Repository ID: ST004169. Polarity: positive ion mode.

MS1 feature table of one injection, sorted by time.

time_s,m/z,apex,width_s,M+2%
142,198.209,1.3e5,27,-
142,312.326,1.1e5,31,-
142,219.178,1.0e5,16,-
143,138.066,7.5e5,22,-
143,462.190,3.6e5,46,-
143,188.092,1.9e5,61,-
143,141.113,1.3e5,20,-
143,187.152,1.1e5,35,-
143,314.342,9.9e4,16,-
143,216.048,8.2e4,24,-
143,87.399,7.5e4,54,-
145,813.615,1.7e5,59,-
145,218.102,1.6e5,39,-
145,134.081,1.6e5,65,-
145,790.535,1.4e5,33,-
145,228.106,1.1e5,22,-
145,837.613,1.1e5,50,-
147,282.119,2.7e5,35,-
147,735.571,1.4e5,40,-
147,169.049,1.1e5,27,-
147,260.113,8.1e4,39,-
149,123.050,4.8e5,9,-
149,74.097,3.1e5,76,-
149,820.584,2.0e5,40,-
149,84.509,1.3e5,27,-
149,96.056,9.9e4,35,-
149,156.077,9.7e4,19,-
149,794.604,9.5e4,48,-
149,400.244,8.7e4,76,-
149,123.092,6.8e4,32,-
150,84.064,6.7e5,151,-
150,154.050,4.8e5,24,-
150,113.108,4.0e5,118,-
150,123.059,3.3e5,19,-
150,130.086,2.3e5,80,-
150,796.583,1.8e5,44,-
150,123.061,1.6e5,21,-
150,224.038,1.1e5,18,-
150,131.081,6.3e4,19,-
152,123.060,4.7e5,19,-
152,734.567,3.3e5,81,-
152,186.124,2.7e5,147,-
152,154.086,1.7e5,48,-
152,205.155,1.3e5,13,-
152,123.166,1.3e5,17,-
152,140.071,9.3e4,46,-
152,193.108,8.1e4,21,-
154,172.133,5.9e5,46,-
154,220.064,1.2e5,38,-
156,194.121,6.6e5,32,-
156,119.061,3.8e5,17,-
156,127.087,1.2e5,82,-
156,84.508,1.1e5,10,-
156,251.090,8.3e4,26,-
156,768.587,7.2e4,21,-
156,123.040,7.0e4,13,-
158,123.051,6.4e5,17,-
158,114.055,2.4e5,11,-
158,128.107,1.8e5,48,-
158,789.612,1.3e5,15,-
158,219.178,1.2e5,13,-
158,80.050,1.1e5,12,-
158,177.066,1.0e5,22,-
158,251.164,8.6e4,45,-
158,229.144,6.8e4,15,-
158,272.095,6.6e4,15,-
160,396.156,1.2e5,17,-
160,326.207,8.4e4,19,-
160,360.238,5.8e4,47,-
162,126.091,2.2e5,122,-
162,141.113,1.7e5,73,-
162,148.097,1.1e5,73,-
162,136.076,1.0e5,13,-
162,376.233,8.5e4,13,-
162,199.144,6.0e4,11,-
162,214.099,5.9e4,22,-
164,170.092,1.3e5,31,-
164,161.092,1.3e5,13,-
164,246.022,1.0e5,15,-
164,298.347,9.7e4,86,-
164,319.194,9.2e4,15,-
164,284.185,7.8e4,22,-
164,378.212,7.1e4,26,-
164,280.139,4.8e4,30,-
165,265.100,1.7e5,28,-
165,221.201,1.5e5,15,-
165,149.082,1.1e5,28,-
165,194.085,7.6e4,82,-
165,152.107,6.4e4,21,-
165,253.118,4.9e4,9,-
167,202.180,5.4e5,17,-
167,144.102,3.1e5,11,-
167,183.065,1.7e5,50,-
167,258.206,1.6e5,19,-
167,138.055,1.4e5,51,-
167,377.145,1.2e5,32,-
167,221.128,1.2e5,37,-
167,244.094,1.1e5,99,-
167,214.253,1.0e5,11,-
167,212.149,9.5e4,51,-
